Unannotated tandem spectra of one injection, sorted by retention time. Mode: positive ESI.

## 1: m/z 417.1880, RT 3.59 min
417.188	100
415.216	21
388.221	8
387.205	23
381.262	10
381.209	9
369.191	8
357.178	14
344.713	9
331.185	8
330.160	8
287.069	9
283.009	9
282.104	11
234.079	9
219.163	9
215.020	8
191.112	10
183.100	8
178.122	12
177.095	11
127.083	8

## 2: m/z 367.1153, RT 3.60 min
367.120	21
365.184	13
365.136	100

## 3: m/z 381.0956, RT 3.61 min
381.095	100
379.249	10
379.213	13
379.175	7
371.222	6
361.284	8
346.992	5
321.130	10
309.987	6
275.977	6
257.132	5
233.077	19
219.173	5
215.056	6
197.082	5
187.069	5
155.099	6
149.086	5
149.059	6
139.115	6
135.077	5
123.038	5

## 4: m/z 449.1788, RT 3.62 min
449.177	100
447.274	8
447.239	11
446.260	5
431.267	2
429.251	6
411.240	4
377.193	3
369.139	3
351.217	4
333.100	6
249.141	3
245.140	5
241.229	3
241.151	4
240.229	3
233.115	2
227.136	3
215.107	3
185.124	2
139.130	3
133.058	3

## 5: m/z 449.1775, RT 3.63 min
449.178	100
447.276	12
447.235	14
447.190	8
446.266	4
439.247	3
431.240	4
429.251	6
393.087	8
375.232	4
356.134	3
349.183	3
341.091	3
333.094	9
331.152	5
314.110	3
307.162	4
301.036	3
293.142	3
261.041	3
227.126	7
115.082	3

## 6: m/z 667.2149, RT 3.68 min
355.101	5
354.104	27
353.099	100
338.109	15
337.105	55
335.218	5

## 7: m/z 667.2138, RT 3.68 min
665.443	10
665.385	5
665.346	6
355.105	10
354.104	29
353.101	100
338.110	8
337.104	52
335.219	4

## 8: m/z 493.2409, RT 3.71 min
493.241	100
491.294	15
491.249	8
490.348	6
477.286	3
475.297	2
445.192	2
337.201	2
320.165	2
296.162	2
295.239	2
293.177	2
283.038	2
251.124	3
249.107	2
247.176	2
227.129	2
219.109	2
213.142	2
149.053	2
133.083	2
91.051	2

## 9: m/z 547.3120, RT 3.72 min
547.317	47
545.337	41
545.294	21
529.298	12
511.279	12
457.008	9
415.237	14
407.208	10
387.236	13
369.227	13
359.207	10
338.109	17
337.104	100
332.157	10
308.191	11
261.112	9
245.134	21
233.076	12
227.133	12
213.113	10
199.100	9
189.108	9

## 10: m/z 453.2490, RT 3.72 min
453.248	100
451.267	28
451.228	8
446.241	4
406.242	4
401.246	6
375.247	5
333.212	6
328.035	6
321.135	4
279.055	5
267.203	4
267.119	5
266.202	5
245.143	4
209.118	6
209.071	4
207.149	6
206.114	5
137.091	4
109.060	5
95.045	7

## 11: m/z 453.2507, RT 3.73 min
453.249	100
451.263	39
451.171	23
450.264	12
435.182	11
425.685	9
365.221	10
355.206	10
335.149	15
322.244	10
279.119	22
267.166	9
265.177	15
239.121	11
233.082	10
225.121	10
220.877	9
207.090	10
191.076	9
177.136	15
143.082	10
120.058	9

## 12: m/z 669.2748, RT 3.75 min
669.278	100
667.462	4
667.360	12
667.279	4
666.443	4
665.426	9
651.379	5
610.253	10
609.250	16
575.118	4
550.234	4
549.229	6
517.028	4
354.101	8
353.240	5
353.098	24
338.102	11
337.195	4
337.107	50
336.223	4
213.106	7
164.075	4

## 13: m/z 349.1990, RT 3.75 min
349.198	100
347.221	7
347.122	7
341.130	8
336.654	8
333.179	8
323.077	9
306.208	7
287.164	7
282.090	20
280.823	9
267.122	8
263.173	8
252.158	7
229.985	7
225.153	10
224.083	12
181.050	12
175.106	14
149.057	32
147.072	9
139.109	10

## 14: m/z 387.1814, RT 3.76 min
385.252	8
385.209	7
385.165	10
381.364	7
345.145	6
337.114	6
299.128	6
295.193	6
290.163	7
275.144	13
263.088	6
233.087	6
221.149	8
195.031	8
167.108	6
153.115	8
133.082	6
129.063	9
127.064	6
121.059	10
105.066	100
85.060	6

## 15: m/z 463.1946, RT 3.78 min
463.193	100
461.283	11
445.299	2
407.165	2
403.250	3
387.158	2
347.112	4
336.188	2
328.243	2
320.226	2
296.126	3
291.079	2
287.118	2
280.261	4
261.081	3
249.150	2
246.108	3
245.145	3
230.007	2
228.102	2
165.087	2
109.030	2

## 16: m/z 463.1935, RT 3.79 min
463.194	100
461.358	2
461.286	11
461.256	15
460.325	5
427.290	2
393.239	2
364.708	2
349.167	3
347.111	5
331.242	2
328.115	3
280.262	9
279.231	3
272.119	3
227.136	2
218.119	3
209.078	3
195.120	3
165.137	3
127.075	2
125.093	2

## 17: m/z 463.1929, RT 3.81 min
463.193	100
461.294	18
461.248	21
460.330	8
460.301	7
442.338	4
409.343	5
388.691	6
385.665	5
347.113	6
318.282	4
298.273	5
293.239	7
280.267	4
235.107	5
203.130	4
181.085	5
160.117	5
147.078	5
123.077	4
115.065	5
99.032	5

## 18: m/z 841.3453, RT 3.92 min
841.348	100
839.550	3
839.488	3
839.417	3
782.326	11
781.322	18
723.345	3
722.310	3
721.290	3
662.153	3
654.883	3
645.185	3
591.827	3
541.232	4
507.297	3
399.211	4
345.074	3
335.217	3
332.170	3
221.128	4
187.112	3
151.101	3

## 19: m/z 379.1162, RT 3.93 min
379.117	100
377.266	4
377.225	10
363.257	3
362.182	3
349.212	4
345.209	2
325.020	2
313.014	2
277.078	3
275.692	3
264.091	4
239.087	2
231.100	2
223.133	2
211.063	2
207.172	2
207.099	2
203.055	2
169.100	3
107.027	2
85.015	3

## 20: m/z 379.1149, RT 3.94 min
379.116	100
377.231	11
377.188	9
364.245	5
341.216	6
331.208	4
305.201	5
302.225	4
293.200	4
277.139	4
273.162	5
263.125	6
255.077	7
248.119	6
239.091	5
205.158	6
193.112	5
183.096	4
177.115	4
177.043	5
149.059	6
123.076	5

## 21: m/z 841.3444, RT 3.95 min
841.345	100
839.443	6
839.392	5
839.348	5
837.415	3
782.331	6
781.323	17
781.263	3
721.302	13
601.248	3
541.242	4
529.162	4
481.241	3
400.226	3
399.213	4
377.195	5
351.225	4
339.192	3
305.168	3
251.126	4
249.148	3
143.083	4

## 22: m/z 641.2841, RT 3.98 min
641.285	100
639.392	10
639.326	25
638.441	8
638.372	10
638.213	8
624.321	7
524.250	7
495.291	7
471.187	12
469.249	9
454.176	16
453.176	29
399.158	8
398.199	9
364.234	8
333.198	7
303.121	6
301.096	7
234.061	7
227.122	11
149.063	8

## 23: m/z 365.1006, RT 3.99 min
365.101	100
363.215	6
363.174	2
359.191	1
345.199	2
327.211	1
319.191	1
313.978	2
294.180	2
275.197	2
255.059	2
254.117	2
242.116	2
237.052	1
221.108	2
205.081	1
189.109	1
180.985	3
163.080	1
149.054	1
143.083	1
116.077	2

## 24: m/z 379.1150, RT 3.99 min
379.116	100
377.218	13
377.179	7
370.205	5
363.229	7
359.261	5
345.199	5
333.025	5
330.974	5
295.218	5
275.107	9
263.129	5
255.082	5
247.137	7
237.123	5
237.060	5
194.163	5
169.016	5
165.080	5
161.135	7
145.099	5
132.003	5

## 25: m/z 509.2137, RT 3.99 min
509.214	100
507.339	10
507.296	22
507.237	6
506.291	8
369.195	6
361.218	4
357.243	4
355.158	5
349.157	6
347.090	4
334.166	5
327.044	4
321.237	4
313.928	4
209.161	4
180.104	5
157.092	4
153.129	5
151.134	5
121.096	5
97.097	5

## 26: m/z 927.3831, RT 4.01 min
927.383	100
925.570	3
869.378	3
868.367	7
867.362	13
807.328	6
795.389	3
697.309	3
616.181	3
553.284	3
517.304	3
509.222	6
509.175	3
504.286	3
438.201	4
437.193	18
435.251	3
403.213	3
365.209	3
351.208	3
326.215	3
305.186	4

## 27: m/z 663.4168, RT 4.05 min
663.416	100
661.355	35
661.220	12
660.370	23
647.418	15
371.202	17
370.193	28
369.197	57
365.136	12
353.233	22
353.138	14
351.212	51
349.208	20
337.232	19
337.105	32
335.220	46
335.185	20
331.178	10
273.110	11
255.096	13
167.040	18
155.072	11

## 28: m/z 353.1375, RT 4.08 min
353.136	100
351.223	5
341.180	5
333.240	4
308.197	4
294.244	5
277.208	6
259.094	4
225.077	4
220.142	4
209.127	5
205.001	4
196.121	4
195.105	6
178.052	4
165.163	5
161.129	6
142.111	4
135.112	4
123.076	5
100.107	5
99.040	5

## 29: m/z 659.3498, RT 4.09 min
659.348	100
657.318	8
656.291	9
641.348	11
582.306	8
519.231	8
384.151	12
383.144	25
371.138	9
369.193	8
365.137	26
353.131	28
351.185	16
349.196	14
347.216	9
347.176	11
337.099	10
336.231	14
335.221	29
331.181	9
233.175	10
175.128	11

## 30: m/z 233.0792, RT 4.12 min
233.079	100
222.123	8
209.094	12
209.048	6
198.109	7
191.115	11
137.098	9

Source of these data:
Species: Homo sapiens
Instrument: maXis
Material: skin
Clinical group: healthy
Title: DrugMetabolism
